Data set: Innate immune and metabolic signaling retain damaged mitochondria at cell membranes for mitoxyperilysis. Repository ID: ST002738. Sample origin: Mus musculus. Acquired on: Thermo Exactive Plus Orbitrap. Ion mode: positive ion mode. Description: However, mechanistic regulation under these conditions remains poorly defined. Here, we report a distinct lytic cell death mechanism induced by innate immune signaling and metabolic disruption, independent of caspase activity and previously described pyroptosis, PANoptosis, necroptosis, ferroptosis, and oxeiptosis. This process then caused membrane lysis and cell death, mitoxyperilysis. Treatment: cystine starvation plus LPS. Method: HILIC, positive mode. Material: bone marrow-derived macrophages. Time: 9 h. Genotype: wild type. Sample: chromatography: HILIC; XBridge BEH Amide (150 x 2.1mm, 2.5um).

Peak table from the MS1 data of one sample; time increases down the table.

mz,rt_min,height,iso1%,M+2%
363.035,18.48,3.8e5,-,-
400.153,18.48,3.5e5,-,-
811.509,18.48,3.1e5,-,-
426.217,18.48,2.6e5,-,-
594.015,18.48,2.5e5,-,-
225.034,18.52,3.0e6,-,-
408.028,18.52,1.3e6,-,-
386.046,18.52,1.2e6,-,-
430.010,18.52,1.1e6,-,-
512.013,18.52,8.3e5,-,-
615.997,18.52,8.1e5,-,-
606.503,18.52,7.5e5,-,-
571.494,18.52,7.0e5,-,-
285.055,18.52,5.9e5,-,-
688.505,18.52,5.9e5,-,-
359.991,18.52,5.6e5,-,-
697.999,18.52,5.6e5,-,-
381.973,18.52,5.5e5,-,-
565.502,18.52,5.1e5,-,-
776.499,18.52,4.7e5,-,-
780.001,18.52,4.0e5,-,-
770.508,18.52,3.7e5,-,-
852.509,18.52,3.0e5,-,-
795.508,18.52,2.8e5,-,-
196.950,18.52,2.7e5,-,-
296.168,18.52,2.6e5,-,-
827.993,18.52,2.1e5,-,-
237.996,18.56,1.2e6,-,-
463.976,18.56,1.1e6,-,-
136.048,18.56,1.0e6,-,-
259.978,18.56,8.7e5,-,-
830.990,18.56,7.5e5,-,-
216.014,18.56,6.6e5,-,-
709.981,18.56,6.3e5,-,-
612.495,18.56,6.1e5,-,-
653.496,18.56,5.8e5,-,-
656.947,18.56,5.7e5,-,-
299.970,18.56,4.1e5,-,-
790.490,18.56,3.5e5,-,-
841.979,18.56,3.0e5,-,-
893.512,18.56,2.5e5,-,-
123.003,18.56,2.3e5,-,-
895.997,18.56,2.2e5,-,-
101.096,18.59,7.3e5,-,-
507.220,18.59,5.3e5,-,-
268.952,18.59,3.9e5,-,-
680.515,18.59,2.9e5,-,-
648.005,18.59,2.7e5,-,-
524.962,18.63,1.2e6,15,-
770.968,18.63,6.3e5,-,-
831.492,18.63,3.5e5,-,-
499.983,18.63,3.3e5,-,-
637.476,18.63,3.0e5,-,-
269.138,18.63,3.0e5,-,-
187.063,18.63,2.9e5,-,-
502.979,18.63,2.6e5,-,-
872.492,18.63,2.6e5,-,-
344.214,18.63,2.6e5,-,-
447.019,18.63,2.6e5,-,-
365.016,18.63,2.3e5,-,-
806.992,18.63,2.2e5,-,-
789.988,18.67,8.2e5,-,-
846.024,18.67,6.1e5,-,-
283.013,18.67,4.2e5,-,-
713.004,18.67,3.3e5,-,-
852.971,18.67,3.3e5,-,-
90.639,18.67,2.9e5,-,-
721.516,18.67,2.8e5,-,-
650.492,18.67,2.7e5,-,-
854.996,18.67,2.7e5,-,-
76.479,18.67,2.1e5,-,-
611.024,18.67,2.1e5,-,-
707.985,18.71,8.3e5,-,-
748.986,18.71,7.5e5,40,-
86.096,18.71,7.0e5,-,-
871.991,18.71,6.0e5,-,-
455.228,18.71,3.9e5,51,-
326.982,18.71,3.7e5,-,-
639.013,18.71,3.5e5,-,-
719.477,18.71,2.6e5,-,-
772.993,18.71,2.4e5,-,-
283.018,18.71,2.4e5,-,-
606.964,18.75,7.9e5,-,-
688.966,18.75,7.5e5,-,-
105.020,18.75,4.5e5,-,-
305.000,18.75,4.0e5,-,-
408.985,18.75,3.3e5,-,-
746.999,18.78,1.2e6,28,-
682.018,18.78,6.2e5,-,-
608.990,18.78,5.7e5,-,-
346.040,18.78,5.6e5,-,-
234.045,18.78,5.2e5,-,-
690.991,18.78,4.7e5,-,-
245.189,18.78,2.5e5,-,-
790.991,18.78,2.4e5,-,-
490.988,18.78,2.2e5,-,-
89.060,18.82,2.9e6,-,-
353.004,18.82,2.4e6,12,-
140.068,18.82,1.2e6,-,-
454.150,18.82,9.7e5,-,-
